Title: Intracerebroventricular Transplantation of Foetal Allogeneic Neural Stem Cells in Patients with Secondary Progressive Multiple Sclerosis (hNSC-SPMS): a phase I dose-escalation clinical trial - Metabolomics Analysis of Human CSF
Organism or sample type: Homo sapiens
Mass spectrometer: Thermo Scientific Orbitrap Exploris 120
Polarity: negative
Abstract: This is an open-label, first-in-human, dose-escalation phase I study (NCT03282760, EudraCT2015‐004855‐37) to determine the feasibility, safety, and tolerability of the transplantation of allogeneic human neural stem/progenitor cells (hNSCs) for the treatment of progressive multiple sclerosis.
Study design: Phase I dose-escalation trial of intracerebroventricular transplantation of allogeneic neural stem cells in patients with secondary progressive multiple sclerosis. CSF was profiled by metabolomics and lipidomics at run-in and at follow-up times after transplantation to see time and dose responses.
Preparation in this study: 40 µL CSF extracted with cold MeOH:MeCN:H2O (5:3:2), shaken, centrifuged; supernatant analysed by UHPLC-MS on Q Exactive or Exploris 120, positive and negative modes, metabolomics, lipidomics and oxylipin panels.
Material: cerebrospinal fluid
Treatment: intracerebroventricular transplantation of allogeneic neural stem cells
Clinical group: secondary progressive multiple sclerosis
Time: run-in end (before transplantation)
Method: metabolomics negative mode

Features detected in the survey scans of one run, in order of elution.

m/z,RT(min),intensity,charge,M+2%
822.1170,3.76,5.1e5,1,25
581.1405,3.76,4.2e5,1,-
803.1056,3.76,4.2e5,1,70
299.0265,3.76,3.7e5,-,-
447.0641,3.76,3.6e5,1,-
729.1781,3.76,2.1e5,1,47
453.2712,3.76,1.9e5,-,-
159.0663,3.76,1.8e5,-,-
343.1710,3.76,1.7e5,-,-
411.1697,3.76,1.6e5,-,-
519.1036,3.76,1.5e5,-,-
952.2340,3.76,1.4e5,-,-
117.0557,3.76,1.3e5,-,-
121.0295,3.76,1.3e5,-,-
163.0614,3.76,1.1e5,-,-
639.1276,3.76,9.1e4,-,-
128.0353,3.76,9.0e5,-,-
893.1559,3.76,6.6e5,1,86
874.4904,3.76,5.8e5,1,-
473.3851,3.76,4.7e5,1,-
417.3404,3.76,4.4e5,-,-
87.0088,3.76,4.4e5,-,-
467.2866,3.76,3.4e5,-,-
902.5221,3.76,3.3e5,1,-
647.1272,3.76,3.2e5,-,-
593.3731,3.76,3.0e5,-,-
646.1309,3.76,3.0e5,-,-
850.4909,3.76,2.6e5,1,-
329.2883,3.76,2.5e5,-,-
225.0077,3.76,2.3e5,-,-
140.9861,3.76,2.1e5,-,-
898.4914,3.76,1.7e5,1,-
848.2237,3.76,1.4e5,-,-
788.5447,3.76,1.3e5,-,-
818.1587,3.76,1.2e5,1,-
371.1382,3.76,1.2e5,-,-
649.1249,3.76,1.2e5,-,-
819.5509,3.76,9.7e4,-,-
231.0874,3.76,9.6e4,-,-
835.1318,3.76,9.5e4,-,-
521.3869,3.76,8.7e4,-,-
237.0985,3.76,8.7e4,-,-
748.5694,3.76,8.6e4,-,-
804.6127,3.76,7.8e4,-,-
407.2657,3.76,7.4e4,-,-
451.2917,3.76,7.3e4,-,-
239.0772,3.77,1.4e6,-,-
305.1974,3.77,1.4e6,1,8
103.0401,3.77,1.1e6,-,-
221.1214,3.77,1.1e6,-,-
65.0145,3.77,7.9e5,-,-
155.0018,3.77,7.8e5,-,-
593.1224,3.77,7.6e5,1,35
742.5393,3.77,3.6e5,1,-
685.1155,3.77,3.0e5,1,40
117.0193,3.77,2.8e5,-,-
750.5450,3.77,2.7e5,1,28
103.0037,3.77,2.7e5,-,-
281.2486,3.77,2.4e5,-,-
425.1854,3.77,2.4e5,-,-
253.2173,3.77,2.3e5,-,-
799.5607,3.77,2.2e5,-,-
535.0986,3.77,2.1e5,-,-
179.0350,3.77,1.9e5,-,-
403.3247,3.77,1.8e5,-,-
701.5945,3.77,1.7e5,-,-
94.9806,3.77,1.6e5,-,-
516.3910,3.77,1.4e5,-,-
856.6062,3.77,1.3e5,-,-
116.0353,3.77,1.3e5,-,-
776.5620,3.77,1.2e5,-,-
173.0455,3.77,1.1e5,-,-
607.2028,3.77,1.0e5,-,-
171.0663,3.77,1.0e5,-,-
743.1939,3.77,9.9e4,-,-
215.0924,3.77,9.9e4,-,-
306.1964,3.77,8.8e4,-,-
341.1088,3.77,8.5e4,-,-
845.5681,3.77,7.1e4,-,-
830.5918,3.77,1.4e6,1,20
778.5598,3.77,1.1e6,1,14
826.5604,3.77,8.2e5,1,-
445.0847,3.77,6.6e5,-,-
792.5322,3.77,5.9e5,1,25
868.6075,3.77,4.8e5,1,-
828.5762,3.77,4.1e5,1,-
820.5638,3.77,2.6e5,1,-
129.0558,3.77,2.5e5,-,-
377.3001,3.77,2.3e5,-,-
716.5236,3.77,2.3e5,-,-
852.5761,3.77,2.3e5,1,-
768.5316,3.77,2.0e5,1,-
870.6221,3.77,2.0e5,1,-
794.5488,3.77,1.8e5,1,-
75.0088,3.77,1.7e5,-,-
826.5966,3.77,1.6e5,1,-
803.1589,3.77,1.4e5,-,-
617.4823,3.77,1.3e5,-,-
687.5784,3.77,1.2e5,1,-
257.1758,3.77,1.2e5,-,-
366.2176,3.77,1.2e5,-,-
847.2234,3.77,1.1e5,-,-
800.5815,3.77,1.1e5,-,-
852.6115,3.77,1.0e5,-,-
823.5615,3.77,7.6e4,-,-
351.2028,3.77,1.4e6,1,-
521.1373,3.77,1.1e6,1,23
655.1592,3.77,1.0e6,1,34
842.5919,3.77,8.7e5,1,-
866.5917,3.77,3.9e5,1,-
669.1747,3.77,3.7e5,1,34
617.2313,3.77,3.4e5,1,-
790.5604,3.77,3.1e5,1,-
449.2945,3.77,2.5e5,-,-
747.5660,3.77,2.5e5,-,-
854.5915,3.77,2.4e5,1,-
371.0658,3.77,1.9e5,-,-
951.2337,3.77,1.8e5,-,-
221.8004,3.77,1.4e5,-,-
869.6753,3.77,1.3e5,1,-
776.5435,3.77,1.3e5,-,-
953.2335,3.77,1.2e5,-,-
892.6073,3.77,1.2e5,-,-
433.1026,3.77,1.2e5,-,-
871.6901,3.77,9.8e4,-,-
279.2329,3.77,8.6e4,-,-
171.0483,3.77,8.4e4,-,-
761.5815,3.78,3.3e5,1,-
173.0819,3.78,1.8e5,-,-
223.7982,3.78,1.2e5,-,-
159.1027,3.78,6.8e4,-,-
789.6127,3.78,8.4e4,-,-
311.0993,3.78,7.4e4,-,-
653.1436,3.78,7.4e4,-,-
390.2945,3.79,5.2e5,-,-
187.0976,3.79,2.0e5,-,-
134.0472,3.79,2.0e5,-,-
729.1422,3.79,6.9e4,-,-
217.0031,3.79,5.1e5,-,-
145.0507,3.79,2.6e5,-,-
202.9874,3.79,1.6e5,-,-
202.0263,3.79,1.1e5,-,-
201.0255,3.80,1.0e6,1,14
234.9758,3.80,3.5e5,-,-
187.0099,3.80,3.3e5,-,-
156.9909,3.80,2.7e5,-,-
100.9336,3.80,2.5e5,-,-
235.9736,3.80,1.3e5,-,-
236.9713,3.80,1.3e5,-,-
315.1812,3.80,7.4e4,-,-
171.1027,3.80,4.1e5,-,-
149.0608,3.80,2.2e5,-,-
157.0871,3.80,2.0e5,-,-
144.9235,3.80,1.2e5,-,-
143.0714,3.80,1.0e5,-,-
223.0823,3.80,9.5e4,-,-
142.9752,3.80,8.3e4,-,-
173.1183,3.80,7.1e4,-,-
185.1183,3.81,1.5e5,-,-
242.1761,3.81,1.5e5,-,-
162.9311,3.81,9.5e4,-,-
214.8329,3.81,7.2e4,-,-
187.1340,3.81,7.2e4,-,-
135.0299,3.81,7.2e4,-,-
118.9242,3.81,7.6e5,-,-
122.9695,3.81,5.2e5,-,-
103.0037,3.81,3.6e5,-,-
201.8928,3.81,2.2e5,-,-
360.8388,3.81,2.2e5,-,-
418.8100,3.81,1.6e5,-,-
119.0350,3.81,1.4e5,-,-
297.2436,3.81,9.3e4,-,-
119.9244,3.81,8.3e4,-,-
100.9676,3.81,8.0e4,-,-
174.9536,3.81,7.7e4,-,-
320.8805,3.81,7.0e4,-,-
96.9601,3.82,1.3e6,-,-
98.9720,3.82,8.8e5,-,-
278.8702,3.82,5.1e5,1,31
180.9405,3.82,2.4e5,-,-
96.9763,3.82,1.6e5,-,-
176.9493,3.82,1.6e5,-,-
213.1496,3.82,1.5e5,-,-
311.1687,3.82,1.5e5,-,-
416.8144,3.82,1.4e5,-,-
161.9136,3.82,1.3e5,-,-
122.0724,3.82,1.2e5,-,-
196.8854,3.82,1.2e5,-,-
156.9973,3.82,1.1e5,-,-
133.0143,3.82,9.7e4,-,-
240.9083,3.82,8.7e4,-,-
516.9560,3.82,8.0e4,-,-
256.9223,3.82,6.8e4,-,-
258.9178,3.82,6.7e4,-,-
198.8972,3.82,1.2e6,-,-
277.8744,3.82,4.4e5,-,-
178.9449,3.82,3.3e5,-,-
238.9119,3.82,2.5e5,-,-
356.8475,3.82,2.5e5,1,55
236.9160,3.82,1.8e5,-,-
